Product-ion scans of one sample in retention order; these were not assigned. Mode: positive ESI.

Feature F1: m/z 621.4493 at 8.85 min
strong (>30%): 108.092 117.090 141.072 157.122 203.132 231.178 233.173 239.147 241.208 257.244 258.167 262.110 283.268 291.719 309.232 319.209 341.090 389.246 393.334 401.234 453.347 481.252 506.405 601.448 607.432 618.417 619.401 619.459

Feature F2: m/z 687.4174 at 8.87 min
strong (>30%): 687.418
medium (5-30%): 175.132 685.471
weak (<5%): 93.071 117.091 124.996 125.095 145.083 155.066 163.083 171.063 199.064 243.214 291.209 309.227 310.227 311.069 311.146 319.050 337.106 363.109 375.283 391.226 507.361 571.321 629.408 683.464 684.448

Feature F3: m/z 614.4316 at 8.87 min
strong (>30%): 614.433
medium (5-30%): 133.092 229.217 317.167 337.105 538.368 599.418 612.421
weak (<5%): 85.102 135.114 153.080 160.119 162.136 169.029 187.151 191.104 194.082 203.017 218.148 226.103 275.086 303.210 311.290 321.239 395.377 415.236 460.358 600.429

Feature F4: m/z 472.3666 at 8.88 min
strong (>30%): 95.085 123.045 159.117 169.012 472.372
medium (5-30%): 100.076 109.070 121.058 133.095 147.115 150.133 155.072 167.132 194.111 201.163 205.119 211.146 214.041 229.160 253.160 267.206 309.278 355.264 416.342 429.131 452.387 453.347 454.342

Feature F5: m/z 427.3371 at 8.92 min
strong (>30%): 427.340
medium (5-30%): 95.051 95.087 109.095 121.101 135.118 148.109 149.095 153.084 157.099 161.129 163.081 163.116 176.143 185.131 191.111 191.176 197.078 211.147 215.175 227.094 239.136 241.140 257.153 269.227 281.140 365.302 412.362

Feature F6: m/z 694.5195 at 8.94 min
strong (>30%): 117.094 157.122 175.133 233.174 291.215 337.100
medium (5-30%): 99.079 176.134 186.121 244.161 262.193 273.186 292.217 309.287 349.253 389.247 407.300 425.310 429.274 447.289 483.365 541.390 563.373 621.405 622.409 687.013 691.465 692.506

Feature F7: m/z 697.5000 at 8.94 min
strong (>30%): 117.090 157.120 175.133 233.175 349.056 367.064 367.261 389.246 423.127 479.189 505.336 697.493
medium (5-30%): 115.077 133.083 204.150 215.167 234.172 273.190 291.216 309.276 313.198 425.315 447.286 465.342 466.341 609.317 621.415 695.522

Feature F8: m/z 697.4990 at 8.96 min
strong (>30%): 117.090 157.122 175.132 233.176 291.216 349.255 367.066 389.251 423.124 447.294 563.372
medium (5-30%): 133.084 186.120 215.143 215.161 309.277 331.211 337.101 349.054 407.292 425.306 479.192 500.381 505.350 553.268 621.411 695.502 697.507

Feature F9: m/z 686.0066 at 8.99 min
strong (>30%): 117.090 157.129 175.130 233.174 327.224 683.491
medium (5-30%): 115.076 145.106 166.134 184.070 229.140 251.186 279.078 283.178 291.216 337.270 367.270 391.243 425.380 447.287 505.332 509.415 526.453 543.321 667.458 683.554 684.387 684.491

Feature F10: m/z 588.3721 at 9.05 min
strong (>30%): 209.007 237.002 255.011
medium (5-30%): 165.018 190.996 238.007 256.015 305.239 311.074
weak (<5%): 113.059 271.005

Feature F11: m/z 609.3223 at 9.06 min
strong (>30%): 327.227 609.324
medium (5-30%): 97.104 98.107 135.083 143.108 189.169 227.124 302.103 310.280 323.135 325.197 328.230 335.224 395.366 398.232 449.338 479.183 479.257 480.277 497.186 498.190 513.470 553.272 554.260 555.281 571.393 607.414

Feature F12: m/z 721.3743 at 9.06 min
strong (>30%): 721.372
medium (5-30%): 167.066 219.076 227.124 316.008 337.105 365.140 366.190 367.122 391.249 405.325 436.283 463.103 465.171 533.303 546.345 565.340 621.331 651.314 665.284 665.315 718.440 719.427 719.488
weak (<5%): 148.060 315.030 367.085 702.502

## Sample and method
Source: Homo sapiens
Instrument: maXis
Study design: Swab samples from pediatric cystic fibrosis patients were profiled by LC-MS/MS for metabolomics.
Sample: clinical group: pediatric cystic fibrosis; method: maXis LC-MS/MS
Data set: Pediatric CF samples
Accession: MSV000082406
